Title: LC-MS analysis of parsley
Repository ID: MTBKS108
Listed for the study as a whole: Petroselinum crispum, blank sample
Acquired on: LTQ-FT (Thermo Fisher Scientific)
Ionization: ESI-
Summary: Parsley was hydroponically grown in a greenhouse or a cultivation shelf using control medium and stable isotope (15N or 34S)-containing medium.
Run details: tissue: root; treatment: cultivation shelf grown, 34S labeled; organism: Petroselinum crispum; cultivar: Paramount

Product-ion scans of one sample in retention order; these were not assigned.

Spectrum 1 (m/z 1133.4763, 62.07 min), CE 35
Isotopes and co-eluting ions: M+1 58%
522.052[298]
567.243[452]
691.386[176]
711.293[201]
746.342[301]
763.690[405]
800.166[243]
812.986[235]
814.324[492]
816.996[510]
821.511[381]
824.593[1000]
831.154[540]
832.188[528]
833.511[163]
839.346[174]
840.769[214]
857.512[638]
858.273[320]
875.240[963]
876.668[161]
1004.339[161]
1005.639[307]
1009.609[211]
1072.598[174]
1090.300[947]
1115.609[211]
1116.385[305]

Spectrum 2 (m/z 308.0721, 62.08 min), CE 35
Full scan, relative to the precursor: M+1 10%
127.988[93]
143.051[96]
162.056[101]
179.098[168]
196.985[10]
210.167[57]
215.045[16]
242.267[18]
254.062[919]
272.132[1000]
290.117[652]

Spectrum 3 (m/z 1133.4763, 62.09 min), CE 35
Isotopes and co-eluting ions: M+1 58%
601.544[543]
747.360[634]
760.440[493]
779.613[237]
798.489[939]
841.327[147]
876.480[819]
877.474[556]
893.356[648]
1081.608[481]
1087.207[250]
1090.840[386]
1105.413[599]
1116.212[1000]
1117.968[319]

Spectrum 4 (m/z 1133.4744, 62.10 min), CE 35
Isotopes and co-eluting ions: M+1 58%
454.188[713]
700.544[577]
831.222[901]
923.294[535]
991.635[406]
1115.050[1000]

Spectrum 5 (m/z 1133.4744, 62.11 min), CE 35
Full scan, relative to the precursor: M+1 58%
504.837[78]
567.657[453]
617.877[261]
637.026[419]
731.617[451]
761.063[248]
777.317[282]
797.513[182]
876.356[430]
877.352[445]
1055.355[177]
1105.805[325]
1117.184[1000]

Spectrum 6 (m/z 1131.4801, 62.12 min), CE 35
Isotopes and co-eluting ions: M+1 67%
1112.095[1000]

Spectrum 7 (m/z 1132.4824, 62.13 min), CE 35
1012.966[991]
1112.774[1000]

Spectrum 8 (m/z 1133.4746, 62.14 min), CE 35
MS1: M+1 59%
512.053[202]
566.151[165]
747.324[329]
774.540[352]
793.316[106]
806.726[120]
826.361[147]
830.883[412]
843.400[383]
859.248[52]
875.364[540]
876.321[1000]
877.594[93]
918.059[343]
936.605[438]
980.504[72]
1090.741[421]
1116.552[293]
1117.401[610]

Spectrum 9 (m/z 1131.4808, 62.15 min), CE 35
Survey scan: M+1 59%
1112.000[1000]

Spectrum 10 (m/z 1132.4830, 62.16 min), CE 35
564.409[244]
764.550[219]
921.159[503]
1112.966[1000]

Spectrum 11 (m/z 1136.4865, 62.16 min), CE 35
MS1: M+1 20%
488.236[200]
597.325[365]
894.103[342]
1015.339[74]
1038.215[395]
1088.457[318]
1099.902[1000]

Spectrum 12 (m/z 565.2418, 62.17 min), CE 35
210.966[102]
254.172[526]
255.242[132]
289.211[255]
306.287[1000]
306.932[526]
339.232[336]

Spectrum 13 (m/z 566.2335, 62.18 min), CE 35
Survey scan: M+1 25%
167.160[14]
179.079[45]
210.103[22]
254.201[119]
255.241[41]
272.112[154]
273.236[47]
290.049[68]
291.177[14]
308.125[1000]
309.124[470]
333.275[17]
426.390[10]
437.169[19]
438.436[21]
512.249[15]
513.514[11]
523.421[11]
530.236[17]
531.289[29]
548.313[45]
549.374[53]

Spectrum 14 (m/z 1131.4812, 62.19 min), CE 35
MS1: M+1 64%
1112.023[1000]

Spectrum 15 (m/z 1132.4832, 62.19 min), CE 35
704.079[58]
799.851[82]
820.181[110]
1096.282[135]
1112.161[1000]
1113.139[85]

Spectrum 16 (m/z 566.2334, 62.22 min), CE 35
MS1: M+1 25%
179.088[33]
180.097[24]
210.148[22]
254.105[134]
255.120[52]
272.186[142]
273.103[49]
290.120[54]
291.103[21]
308.063[1000]
309.117[397]
332.311[24]
333.280[11]
437.477[11]
451.357[11]
468.344[14]
504.321[15]
523.317[14]
530.391[16]
531.395[18]
548.248[71]
549.369[82]

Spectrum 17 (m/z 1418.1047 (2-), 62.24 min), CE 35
1158.421[1000]

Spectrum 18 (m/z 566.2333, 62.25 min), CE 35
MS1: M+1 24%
179.030[28]
210.141[25]
254.183[80]
272.094[100]
290.152[56]
308.109[1000]
486.245[11]
548.262[35]

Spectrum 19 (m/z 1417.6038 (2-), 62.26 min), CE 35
855.964[1000]

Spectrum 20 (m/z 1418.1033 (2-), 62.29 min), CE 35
1105.743[1000]

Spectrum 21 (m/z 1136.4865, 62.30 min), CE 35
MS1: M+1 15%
617.305[191]
772.094[349]
825.454[873]
876.289[122]
1064.323[132]
1092.706[1000]

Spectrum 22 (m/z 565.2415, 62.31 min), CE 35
268.940[964]
288.251[431]
306.166[940]
307.315[1000]
333.388[750]

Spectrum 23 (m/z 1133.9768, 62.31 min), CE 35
512.283[401]
746.353[282]
857.508[1000]
874.975[430]
935.808[500]
955.595[613]
1115.132[315]

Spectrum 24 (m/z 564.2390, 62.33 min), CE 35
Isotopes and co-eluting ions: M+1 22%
269.109[105]
270.092[1000]
306.162[741]
432.254[289]
520.399[553]
546.266[65]

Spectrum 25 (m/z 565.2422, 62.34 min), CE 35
269.333[476]
270.082[104]
270.883[549]
272.037[292]
288.010[334]
307.204[220]
327.171[696]
339.243[218]
503.359[1000]

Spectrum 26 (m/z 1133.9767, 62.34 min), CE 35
457.359[156]
486.585[112]
495.203[89]
522.415[272]
563.251[62]
566.248[302]
602.323[220]
652.690[80]
659.536[47]
744.096[204]
746.206[225]
806.498[71]
813.391[110]
821.474[40]
824.034[222]
831.313[590]
839.706[37]
857.021[138]
875.381[597]
960.232[37]
979.474[154]
1035.530[108]
1071.375[159]
1072.046[198]
1074.725[228]
1089.513[667]
1114.282[89]
1115.343[1000]

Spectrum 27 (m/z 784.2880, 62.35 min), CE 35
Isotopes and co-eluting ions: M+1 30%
254.135[151]
290.118[49]
308.194[42]
323.182[65]
341.284[39]
377.189[138]
383.310[88]
390.190[53]
408.212[55]
419.046[135]
426.243[50]
444.259[111]
452.230[77]
462.238[70]
470.219[165]
488.241[522]
506.221[812]
532.328[42]
542.269[90]
568.141[48]
618.333[51]
619.380[45]
655.380[137]
730.311[180]
740.268[58]
748.468[228]
765.634[147]
766.324[1000]

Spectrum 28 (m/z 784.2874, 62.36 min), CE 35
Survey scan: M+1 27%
254.115[143]
290.136[39]
308.102[51]
323.164[43]
377.167[100]
383.190[55]
408.260[51]
418.142[32]
419.284[90]
426.342[42]
444.274[101]
452.250[142]
462.265[75]
470.195[154]
488.213[529]
506.173[919]
524.182[33]
542.320[35]
568.089[55]
618.346[37]
619.404[34]
655.389[159]
661.466[33]
704.317[33]
730.453[171]
740.389[60]
748.403[232]
766.258[1000]

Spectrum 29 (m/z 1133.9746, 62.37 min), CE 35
399.247[135]
468.235[324]
551.727[43]
566.507[53]
599.449[207]
746.345[49]
813.474[130]
831.456[712]
857.787[191]
875.293[479]
891.440[69]
1033.423[168]
1075.624[75]
1089.506[1000]
1115.330[201]

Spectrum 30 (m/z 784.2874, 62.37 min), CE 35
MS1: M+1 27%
254.146[175]
290.088[61]
323.250[61]
341.247[55]
359.135[57]
377.280[170]
383.204[98]
408.257[58]
419.190[159]
426.238[114]
444.219[147]
452.217[121]
462.251[62]
470.229[163]
488.216[656]
489.321[112]
506.203[996]
507.289[204]
542.320[118]
655.335[206]
656.397[69]
730.379[149]
731.423[99]
740.181[58]
748.381[232]
749.508[136]
766.331[1000]
767.378[493]

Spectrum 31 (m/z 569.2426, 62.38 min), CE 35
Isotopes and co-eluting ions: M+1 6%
212.207[25]
254.094[106]
255.089[119]
256.120[206]
257.268[45]
272.049[86]
273.010[150]
274.173[66]
275.160[33]
277.181[30]
279.110[19]
291.080[64]
292.219[39]
293.042[27]
308.185[476]
309.169[1000]
310.119[992]
311.214[501]
334.391[36]
383.309[30]
403.277[24]
412.467[54]
453.161[30]
479.499[24]
482.834[34]
489.390[22]
525.326[73]
551.160[133]

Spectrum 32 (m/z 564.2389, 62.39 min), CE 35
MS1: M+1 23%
269.162[1000]
339.090[157]
394.470[56]
520.292[752]
546.209[256]

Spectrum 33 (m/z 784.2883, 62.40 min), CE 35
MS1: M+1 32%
254.185[115]
272.086[37]
290.049[41]
323.240[120]
377.205[127]
380.063[41]
383.171[76]
390.303[42]
408.244[52]
418.515[45]
419.337[103]
426.236[82]
434.330[70]
444.310[184]
452.163[110]
462.141[75]
470.238[132]
488.265[643]
506.232[837]
532.212[44]
542.227[65]
655.323[168]
686.481[53]
722.311[79]
730.291[183]
740.394[52]
748.430[198]
766.222[1000]

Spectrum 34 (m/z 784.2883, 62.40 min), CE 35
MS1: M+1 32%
254.099[156]
290.165[51]
323.190[68]
341.202[46]
377.215[127]
408.246[46]
419.143[107]
426.318[52]
444.245[134]
452.199[130]
462.189[83]
470.232[162]
488.261[554]
489.312[95]
506.241[902]
507.189[151]
542.314[81]
568.047[60]
619.327[49]
655.356[175]
656.410[73]
730.371[144]
731.434[79]
740.434[47]
748.341[239]
749.419[91]
766.310[1000]
767.396[531]

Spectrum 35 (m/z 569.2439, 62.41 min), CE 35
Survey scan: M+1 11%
179.142[56]
180.087[27]
180.967[29]
210.237[22]
211.083[29]
212.902[19]
253.996[71]
255.019[42]
256.178[44]
257.209[84]
272.085[70]
273.065[138]
274.236[111]
275.288[26]
290.965[47]
292.159[70]
293.163[38]
308.182[414]
309.184[586]
310.110[1000]
311.187[324]
344.364[22]
472.302[24]
489.310[23]
515.344[20]
525.469[38]
550.555[31]
551.408[80]

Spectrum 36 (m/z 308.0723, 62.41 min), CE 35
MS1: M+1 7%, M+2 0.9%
127.970[101]
129.061[31]
143.064[102]
144.094[42]
146.139[13]
161.962[140]
162.936[37]
166.871[12]
179.032[192]
180.071[102]
197.117[17]
198.152[12]
210.218[39]
211.124[36]
214.957[24]
216.053[18]
242.177[14]
254.090[827]
255.141[659]
272.126[1000]
273.192[672]
290.057[666]
291.071[523]

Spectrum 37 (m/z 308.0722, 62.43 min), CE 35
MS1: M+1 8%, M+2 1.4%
127.989[94]
143.044[79]
146.039[13]
162.071[105]
167.096[12]
171.141[12]
179.056[142]
197.165[11]
210.140[57]
233.107[15]
242.053[28]
254.157[942]
272.127[1000]
290.162[657]

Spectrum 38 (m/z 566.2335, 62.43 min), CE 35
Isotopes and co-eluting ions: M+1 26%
162.084[14]
178.939[55]
186.063[14]
211.095[19]
254.012[50]
255.149[137]
256.095[38]
272.182[110]
273.177[167]
290.087[49]
291.162[28]
292.112[25]
308.082[886]
309.138[1000]
310.219[614]
387.305[15]
398.017[29]
403.332[16]
439.469[23]
452.373[19]
471.838[13]
481.713[23]
488.338[23]
506.442[16]
514.355[36]
524.312[35]
532.461[19]
550.242[179]

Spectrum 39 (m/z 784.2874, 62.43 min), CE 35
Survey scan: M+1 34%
254.111[178]
323.178[63]
377.219[135]
383.198[72]
408.350[72]
419.247[124]
426.310[65]
434.119[58]
444.283[170]
452.249[135]
462.215[64]
470.208[128]
488.212[578]
489.305[208]
506.194[1000]
507.247[258]
542.249[85]
568.212[68]
618.249[59]
655.267[145]
656.308[74]
730.348[149]
731.359[117]
740.358[73]
748.377[230]
749.434[134]
766.306[840]
767.385[677]

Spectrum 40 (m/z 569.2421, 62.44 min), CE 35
179.037[61]
179.971[26]
180.934[23]
182.173[22]
211.105[38]
212.095[38]
254.099[74]
255.232[117]
256.201[62]
272.083[56]
273.162[91]
274.110[119]
275.233[40]
291.089[71]
292.339[68]
308.219[468]
309.143[671]
310.066[1000]
311.220[433]
471.441[23]
515.595[28]
524.426[26]
525.307[31]
532.788[38]
533.408[40]
550.354[83]
551.222[44]
552.557[21]

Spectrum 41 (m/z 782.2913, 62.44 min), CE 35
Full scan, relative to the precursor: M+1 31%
254.138[146]
323.118[105]
341.199[83]
375.237[70]
377.226[63]
383.176[133]
417.219[114]
419.284[59]
426.258[109]
442.276[96]
444.320[123]
452.250[150]
470.273[86]
486.273[295]
488.194[278]
504.324[490]
506.251[390]
540.244[83]
616.390[64]
619.547[51]
653.349[142]
728.421[102]
730.486[62]
738.333[55]
746.446[141]
748.222[82]
763.852[195]
764.454[1000]

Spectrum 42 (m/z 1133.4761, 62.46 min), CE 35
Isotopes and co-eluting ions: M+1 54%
581.107[207]
779.651[137]
802.494[230]
821.353[1000]
824.515[446]
841.460[254]
875.405[404]
979.358[519]
1004.177[227]
1014.425[384]
1071.661[691]
1113.078[538]

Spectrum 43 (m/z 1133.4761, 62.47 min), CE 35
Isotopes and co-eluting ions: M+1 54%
542.527[315]
661.379[332]
721.663[922]
806.309[350]
876.444[183]
892.743[321]
958.585[194]
1004.704[285]
1031.757[272]
1090.931[207]
1116.491[1000]

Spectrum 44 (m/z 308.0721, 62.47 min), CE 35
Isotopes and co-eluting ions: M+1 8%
127.915[84]
143.045[103]
162.030[86]
179.050[203]
210.114[59]
214.991[16]
233.098[11]
242.145[10]
254.161[965]
272.113[1000]
290.101[659]

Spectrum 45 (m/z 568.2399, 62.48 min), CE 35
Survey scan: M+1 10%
162.024[26]
178.906[48]
180.005[36]
210.096[20]
211.154[24]
254.136[93]
255.165[106]
256.185[52]
272.283[124]
273.189[122]
274.087[93]
290.048[72]
291.109[69]
292.122[34]
308.078[803]
309.128[1000]
310.224[709]
334.301[18]
344.278[18]
437.299[23]
439.259[34]
470.278[20]
488.414[18]
514.310[18]
524.477[20]
548.859[24]
549.653[43]
550.339[85]

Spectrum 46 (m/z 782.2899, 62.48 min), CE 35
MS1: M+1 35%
254.059[154]
288.168[78]
323.271[63]
375.069[54]
377.239[50]
408.317[72]
426.269[92]
442.117[92]
444.287[89]
452.207[93]
460.311[60]
462.293[51]
468.315[49]
470.411[124]
486.208[317]
488.230[255]
504.384[396]
506.306[395]
530.264[50]
540.392[132]
616.440[52]
653.303[278]
720.240[48]
728.336[78]
738.460[65]
746.380[165]
748.248[52]
764.313[1000]

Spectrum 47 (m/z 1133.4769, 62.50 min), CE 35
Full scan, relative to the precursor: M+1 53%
550.623[260]
561.172[49]
744.114[181]
860.979[153]
876.630[133]
891.445[98]
937.418[490]
939.460[230]
1039.459[230]
1042.927[333]
1045.254[80]
1058.174[101]
1106.671[225]
1116.490[1000]

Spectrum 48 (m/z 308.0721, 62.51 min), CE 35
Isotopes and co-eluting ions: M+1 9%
128.038[110]
143.075[85]
162.060[118]
171.069[15]
179.074[172]
185.106[12]
197.099[18]
210.179[46]
215.106[18]
233.078[10]
242.165[12]
254.168[899]
272.124[1000]
273.178[11]
290.050[682]

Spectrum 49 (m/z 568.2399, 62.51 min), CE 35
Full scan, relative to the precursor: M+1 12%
178.936[41]
179.890[17]
210.189[19]
211.184[46]
212.255[20]
254.070[109]
255.198[155]
256.085[59]
272.343[110]
273.075[132]
274.269[39]
289.988[70]
291.145[44]
292.194[56]
295.187[18]
306.087[24]
308.052[1000]
309.100[947]
310.197[780]
316.019[30]
402.232[16]
437.363[27]
439.510[38]
472.328[18]
478.657[27]
481.653[17]
532.518[26]
550.363[83]

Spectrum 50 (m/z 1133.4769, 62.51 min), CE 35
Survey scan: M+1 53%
534.006[208]
549.411[181]
824.574[1000]
876.299[788]
958.741[627]
1038.723[153]
1058.338[334]
1072.003[315]
1074.474[432]
1090.213[296]

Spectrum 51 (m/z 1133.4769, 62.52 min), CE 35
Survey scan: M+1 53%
357.035[470]
452.854[613]
566.277[811]
579.026[771]
597.261[454]
633.390[384]
911.404[583]
1073.733[578]
1087.578[624]
1099.091[260]
1117.191[1000]
1120.595[643]
